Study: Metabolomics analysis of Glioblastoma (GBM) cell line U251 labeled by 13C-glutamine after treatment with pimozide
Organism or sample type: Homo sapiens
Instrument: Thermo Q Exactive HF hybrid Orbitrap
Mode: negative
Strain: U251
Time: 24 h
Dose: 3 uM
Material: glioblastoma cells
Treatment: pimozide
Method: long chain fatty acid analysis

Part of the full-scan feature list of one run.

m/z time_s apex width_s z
323.098 667 9.5e4 1 -
404.150 667 3.1e5 5 1
451.281 667 2.9e5 4 -
497.167 667 1.7e5 7 -
633.307 667 1.8e5 2 -
196.027 667 1.1e5 3 -
608.357 667 2.5e5 3 -
347.108 667 2.9e5 3 1
747.041 667 1.0e5 3 -
250.145 668 2.5e5 3 -
298.247 668 1.8e5 4 -
190.354 668 9.7e4 2 -
180.746 668 1.4e5 1 -
715.039 668 1.1e5 3 -
669.018 668 1.2e5 2 -
344.174 668 5.5e5 4 -
507.323 668 1.2e5 1 -
584.299 668 9.7e4 2 -
248.582 668 1.9e5 7 -
683.031 668 1.2e5 3 -
510.284 669 3.3e5 5 -
528.272 669 5.6e5 3 1
508.755 669 1.5e5 1 -
570.360 669 1.3e5 3 -
651.028 669 1.0e5 5 -
637.301 669 1.2e5 4 -
481.300 669 4.4e5 4 -
556.318 669 1.6e5 3 -
619.290 669 3.3e5 5 1
422.327 670 1.1e5 2 -
511.287 670 2.2e5 3 -
552.274 670 2.5e5 3 -
513.292 670 1.0e5 1 -
509.282 670 4.8e5 3 -
578.220 670 2.4e5 3 1
492.346 670 1.5e5 2 -
212.658 670 1.2e5 1 -
560.299 670 2.0e5 2 -
267.008 670 1.0e5 2 -
293.213 671 1.2e5 3 -
466.294 671 2.5e5 3 -
487.287 671 1.3e5 3 -
454.227 671 1.2e5 2 -
607.199 671 1.1e5 2 -
583.200 671 1.1e5 1 -
464.316 671 9.2e4 2 -
544.264 671 2.2e5 2 -
511.185 671 9.4e4 1 -
199.171 671 6.6e5 5 1
534.283 671 1.6e5 4 -
662.365 671 1.3e5 3 -
537.368 671 4.3e5 2 -
551.385 671 3.6e5 2 1
585.304 671 3.1e5 2 1
648.352 671 2.7e5 10 -
615.318 671 2.0e5 2 1
386.237 671 1.9e5 3 1
636.391 671 1.2e5 2 -
542.289 671 1.0e5 1 -
733.028 672 1.0e5 2 -
631.198 672 1.0e5 1 -
295.228 672 8.7e4 1 -
639.280 672 2.1e5 8 -
649.354 672 1.4e5 1 -
480.268 672 9.2e4 1 -
633.307 672 2.0e5 5 -
662.411 672 1.1e5 2 -
584.378 672 1.0e5 3 -
638.276 672 4.5e5 9 -
515.762 672 9.6e4 2 -
508.755 672 1.2e5 2 -
507.327 673 2.6e5 4 -
669.015 673 1.1e5 3 -
610.374 673 2.3e5 8 -
283.228 673 1.6e5 1 -
550.685 673 9.9e4 2 -
582.662 673 1.0e5 2 -
372.276 673 1.4e5 2 -
212.659 673 1.3e5 2 -
715.038 674 1.1e5 4 -
628.364 674 2.1e5 3 -
247.170 674 1.2e5 2 -
615.354 674 1.1e5 2 -
223.171 674 2.4e5 4 -
291.058 674 1.4e5 2 -
701.029 674 1.1e5 1 -
711.025 674 1.0e5 4 -
512.335 674 4.5e5 3 1
683.033 674 1.1e5 1 -
292.137 674 1.1e5 2 -
614.348 674 2.6e5 3 -
634.335 674 1.3e5 3 -
629.365 674 1.1e5 2 -
571.289 674 1.0e5 3 -
569.360 674 5.8e5 5 1
495.272 675 4.5e5 18 -
407.230 675 2.1e5 3 -
424.343 675 1.2e5 1 -
585.303 675 3.6e5 7 -
327.254 675 2.1e5 4 -
